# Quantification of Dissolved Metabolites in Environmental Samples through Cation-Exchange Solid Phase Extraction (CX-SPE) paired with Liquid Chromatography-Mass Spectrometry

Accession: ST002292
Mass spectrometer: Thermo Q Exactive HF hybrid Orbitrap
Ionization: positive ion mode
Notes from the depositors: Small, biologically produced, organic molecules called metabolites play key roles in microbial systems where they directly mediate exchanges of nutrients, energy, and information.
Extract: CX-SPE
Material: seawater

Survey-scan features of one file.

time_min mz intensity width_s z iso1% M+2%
11.74 111.092 5.0e5 5 1 6 -
11.74 113.108 2.1e5 5 - - -
11.74 87.056 1.8e5 127 - - -
11.75 87.092 1.3e6 5 - - -
11.75 85.077 2.3e5 6 - - -
11.80 76.040 2.1e5 13 - - -
11.85 217.082 5.5e5 16 1 9 -
11.85 239.064 1.6e5 16 - - -
11.90 148.060 1.5e5 17 - - -
11.92 215.064 1.8e5 12 1 9 -
11.98 87.092 6.6e5 6 1 4 -
12.00 60.058 4.8e5 36 - - -
12.13 103.062 1.2e6 24 1 2 -
12.39 87.092 5.0e5 4 - - -
12.42 346.010 8.2e5 13 1 12 2
12.44 367.991 1.6e5 12 1 12 -
12.49 87.092 2.0e5 5 - - -
12.55 60.058 4.5e5 7 - - -
12.63 60.058 4.8e5 7 - - -
12.65 179.035 1.5e5 232 - - -
12.67 377.146 1.3e6 13 - - -
12.67 372.190 9.6e5 12 - - -
12.67 399.128 1.9e5 12 - - -
12.67 376.142 1.8e5 11 - - -
12.81 189.005 3.6e5 11 1 5 -
12.81 167.023 2.3e5 11 - - -
12.83 216.995 1.6e5 11 - - -
12.85 173.031 2.5e5 12 - - -
12.88 87.092 9.1e5 4 1 3 -
12.88 73.077 6.4e5 7 - - -
12.88 111.092 1.9e5 8 - - -
12.88 85.077 1.6e5 8 - - -
13.16 100.076 1.7e5 77 - - -
13.17 60.058 4.7e5 11 - - -
13.19 87.056 1.6e5 14 - - -
13.27 60.058 4.5e5 22 - - -
13.57 62.982 3.4e5 178 - - -
13.72 144.928 2.3e5 140 - - -
13.75 87.092 2.6e5 7 - - -
13.80 234.918 2.4e5 86 - - -
13.80 168.946 1.8e5 89 - - -
13.85 128.954 2.3e6 96 - - -
13.88 87.056 1.6e5 60 - - -
13.98 246.965 1.4e5 13 - - -
14.13 87.092 2.6e5 7 - - -
14.14 164.921 1.9e5 64 - - -
14.36 268.947 2.5e5 20 1 8 -
14.36 100.076 2.0e5 23 - - -
14.39 246.965 1.3e6 17 1 8 4
14.40 465.985 2.2e5 12 1 21 8
14.42 60.058 5.8e5 45 1 8 -
14.43 319.107 6.4e6 12 1 11 4
14.43 470.941 9.1e5 14 1 16 8
14.43 287.991 5.5e5 16 1 10 5
14.43 448.959 3.3e5 13 1 16 9
14.43 694.916 1.7e5 12 1 30 16
14.45 60.064 2.0e6 801 - - -
14.45 60.045 1.7e6 244 - - -
14.45 100.076 2.0e5 5 - - -
14.50 62.061 3.2e5 97 - - -
14.52 366.914 1.7e5 19 1 11 9
14.55 87.056 1.8e5 45 - - -
14.62 128.954 1.1e6 15 1 1 -
14.68 156.949 1.7e5 14 - - -
14.70 60.058 4.9e5 9 - - -
14.75 87.092 3.0e5 7 - - -
14.78 164.921 7.3e5 17 - - -
14.81 284.870 1.8e5 14 - - -
14.83 60.058 4.7e5 6 - - -
14.86 184.949 2.7e5 11 - - -
14.88 257.091 5.7e5 8 1 5 5
14.89 60.058 5.3e5 4 - - -
14.94 137.983 3.5e5 13 - - -
14.94 133.028 3.3e5 10 - - -
14.94 252.977 1.5e5 12 - - -
14.96 60.058 5.4e5 7 - - -
14.97 215.081 2.4e6 12 - - -
14.99 257.932 1.5e5 16 - - -
15.02 142.939 8.5e5 33 - - -
15.02 262.888 7.4e5 22 - - -
15.02 382.837 2.8e5 21 - - -
15.02 87.056 1.7e5 58 - - -
15.05 270.148 1.7e6 13 1 9 6
15.05 60.058 5.0e5 11 - - -
15.10 284.870 2.1e5 18 - - -
15.12 164.921 8.4e5 93 - - -
15.19 87.092 2.4e5 4 - - -
15.20 204.913 2.4e5 387 - - -
15.25 60.058 4.6e5 8 - - -
15.37 87.092 3.1e5 4 - - -
15.40 60.058 4.7e5 6 - - -
15.52 60.058 4.6e5 18 - - -
15.53 62.061 2.4e5 107 - - -
15.85 60.058 4.9e5 9 - - -
15.93 60.058 5.2e5 16 - - -
16.23 60.058 5.3e5 24 - - -
16.62 87.092 2.6e5 4 - - -
17.17 60.058 5.4e5 57 - - -
17.32 87.092 3.6e5 4 - - -
17.45 87.092 2.7e5 4 - - -
17.58 100.076 2.0e5 401 1 7 -
17.96 60.058 5.4e5 31 - - -
18.03 60.058 5.5e5 29 - - -
18.37 87.092 2.5e5 4 - - -
18.52 60.058 5.3e5 30 - - -
18.57 87.092 9.9e5 4 - - -
18.57 73.077 6.1e5 4 - - -
18.57 153.090 1.8e5 388 - - -
18.57 156.991 1.6e5 4 - - -
19.03 87.092 1.7e5 4 - - -
19.15 87.092 1.5e5 6 - - -
20.87 139.018 1.9e5 388 - - -
21.00 168.946 3.0e5 297 - - -
21.15 144.927 2.6e5 379 - - -
21.23 60.058 5.5e5 153 - - -
21.25 62.982 3.9e5 383 - - -
21.34 234.918 3.9e5 243 - - -
21.41 128.954 3.0e6 360 1 1 -
21.41 274.910 2.1e5 209 - - -
21.43 179.035 1.7e5 247 - - -
21.43 97.992 1.6e5 330 - - -
21.52 87.092 4.1e6 4 - - -
21.52 85.077 3.5e6 3 - - -
21.52 111.092 2.4e6 4 - - -
21.52 126.103 1.5e6 4 - - -
21.52 103.087 1.5e6 4 - - -
21.52 109.076 5.8e5 4 - - -
21.52 100.087 5.4e5 4 - - -
21.52 142.098 5.2e5 5 - - -
21.52 117.103 4.6e5 4 - - -
21.52 113.108 3.8e5 4 - - -
21.52 114.066 3.7e5 4 - - -
21.52 127.087 3.6e5 4 - - -
21.52 72.081 3.4e5 6 - - -
21.52 115.087 2.8e5 4 - - -
21.52 99.092 2.8e5 4 - - -
21.52 165.114 2.5e5 4 - - -
21.52 150.103 2.5e5 7 - - -
21.52 89.071 2.3e5 4 - - -
21.52 138.103 2.2e5 4 - - -
21.52 101.108 2.0e5 4 - - -
21.52 129.102 1.9e5 5 - - -
21.52 131.082 1.6e5 5 - - -
21.54 114.103 6.0e5 4 - - -
